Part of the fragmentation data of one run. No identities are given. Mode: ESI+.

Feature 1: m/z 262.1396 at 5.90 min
strong (>30%): 85.0316
medium (5-30%): 59.0761 60.0817 86.1015 101.0210 144.1053 159.0359 184.9747
weak (<5%): 43.9135 57.0469 72.0808 73.0313 75.9789 103.0424 109.0170 138.8914 140.0016 158.0291 169.8842 170.0528 186.9602 188.1458 203.0594 217.0879 218.1431 224.9855 246.1225

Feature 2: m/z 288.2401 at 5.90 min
strong (>30%): 72.0832 84.0830 288.2430
medium (5-30%): 44.0486 51.0554 52.9781 60.0860 69.0703 70.0667 83.9581 86.0936 114.0886 121.0487 123.1233 124.0091 127.0860 128.0781 130.0900 153.1785 162.0095 168.9750 172.1724 173.0476 175.1485 189.1669 189.9951 191.0484 201.1873 211.9871 214.2213 229.1681 236.0828 244.0763 253.2015 274.2351 277.0373

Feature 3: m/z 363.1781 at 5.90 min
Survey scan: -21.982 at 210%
strong (>30%): 41.9386 43.9219 56.0492 64.0920 72.0808 77.8870 84.0766 100.0810 110.0805 124.1437 142.0360 152.0431 156.9498 169.0609 179.8801 185.0989 189.1707 194.2219 195.0062 209.8359 216.0910 219.0844 234.9763 235.1207 238.0670 248.1064 266.1271 288.1046 288.2335 301.1714 315.9777 337.3855 345.1115
medium (5-30%): 251.2642 252.0824 254.0162

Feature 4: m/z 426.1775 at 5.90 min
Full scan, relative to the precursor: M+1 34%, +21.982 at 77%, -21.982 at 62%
strong (>30%): 339.1406 426.1743
medium (5-30%): 46.0587 55.9388 70.0702 74.0339 83.0693 104.1094 112.8491 118.0524 120.0750 127.8523 130.0547 144.0716 150.8169 160.0976 170.1316 171.1468 206.2137 217.9605 221.0233 229.0553 243.0696 246.0608 250.1227 255.1486 255.9686 259.7871 277.0045 280.1077 282.0988 284.8791 293.1382 299.9702 304.0464 396.1352

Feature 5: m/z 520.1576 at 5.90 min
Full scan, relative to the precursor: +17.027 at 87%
strong (>30%): 191.0426 345.0906 359.1060 381.0786 513.1475
medium (5-30%): 80.8719 106.0340 115.0257 129.9569 133.0804 146.0944 147.0745 161.8682 168.0191 177.0302 192.0598 209.7687 213.0299 236.7570 244.1114 257.9014 309.2909 310.0403 314.9818 315.1913 341.3752 346.1017 358.0388 359.7907 360.0920 367.0673 368.8466 369.0328 374.1176 426.1481 514.1444

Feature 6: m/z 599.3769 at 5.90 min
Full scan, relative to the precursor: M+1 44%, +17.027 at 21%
strong (>30%): 75.9642 99.0867 127.0210 134.0581 147.0455 167.1804 169.0463 191.0018 205.1133 209.0102 220.0257 226.0365 230.1542 261.9162 267.8010 283.0887 305.2533 314.3535 345.0906 353.0833 359.1060 361.0154 363.0557 399.1759 403.1674 432.1104 433.0136 478.1909 485.6694 486.1898 497.3124 499.2668 504.8846 513.1443 527.1603 581.3763

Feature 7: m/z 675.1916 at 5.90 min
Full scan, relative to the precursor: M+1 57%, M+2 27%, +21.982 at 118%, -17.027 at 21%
strong (>30%): 507.1324 529.1014 675.1821
medium (5-30%): 160.1136 185.8837 191.0465 199.8400 254.0453 258.2988 339.0759 349.0965 359.1113 361.0554 372.2525 375.0833 408.0668 415.9399 433.2213 444.6807 483.7387 492.1234 496.4321 496.8236 506.1675 509.1504 511.1025 513.0901 517.7356 521.1629 525.0812 527.1700 528.1708 530.1266 543.1063 585.7661 599.3198

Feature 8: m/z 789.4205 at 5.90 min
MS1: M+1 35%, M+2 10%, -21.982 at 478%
strong (>30%): 789.4196
weak (<5%): 513.1443 529.1046 577.3239 621.1208 630.5748 715.3586 727.3882 745.3769 753.4369 759.4164 771.4072 786.9891

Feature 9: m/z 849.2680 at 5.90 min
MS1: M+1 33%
strong (>30%): 513.1475 527.1603 681.2026 789.4117 849.2642
medium (5-30%): 359.1033 499.1349 550.3422 695.2345 703.1722 715.3624 717.2167 745.4000 771.3916
weak (<5%): 209.1728 228.7704 264.0334 265.2451 318.3629 381.2652 442.1564 576.2236 577.3002 598.1849 623.1013 634.6362 649.6611 667.1430 676.1208 682.1896 689.1669 703.6679 710.7015 727.3541 737.3679 740.6612

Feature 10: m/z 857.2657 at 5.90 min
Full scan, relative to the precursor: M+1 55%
strong (>30%): 191.0465 527.1733 528.1675 689.2149 711.1812 849.2725
medium (5-30%): 210.1108 246.0828 247.7766 267.0311 359.0927 371.6643 458.5380 499.1349 505.1499 513.1443 521.1533 536.4031 543.1226 550.1015 551.7178 564.2095 565.0511 578.8511 644.7557 659.6755 668.0690 673.2115 681.2136 685.5377 693.1831 695.2197 697.1887 703.1833 706.2127 789.4156

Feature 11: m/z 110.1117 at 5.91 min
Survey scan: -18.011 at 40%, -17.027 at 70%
strong (>30%): 49.0599
medium (5-30%): 42.0433 45.0655 46.0387 72.0534 73.0601 74.0678 93.0852

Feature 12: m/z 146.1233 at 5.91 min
strong (>30%): 43.0194 45.0354 60.0827 87.0469
medium (5-30%): 58.0661
weak (<5%): 44.0505

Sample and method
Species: Homo sapiens
MS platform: ABI Sciex 6600 TripleTOF
Run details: material: breast cancer cells; strain: MCF-7; genotype: YEATS6 knockdown; chromatography: Reversed phase; ACQUITY UPLC BEH Amide (100 x 2.1mm,1.7um); sample source: MCF-7 cell
Title: Untargeted metabolomic profile in control and YEATS4 knockdown MCF-7 cells
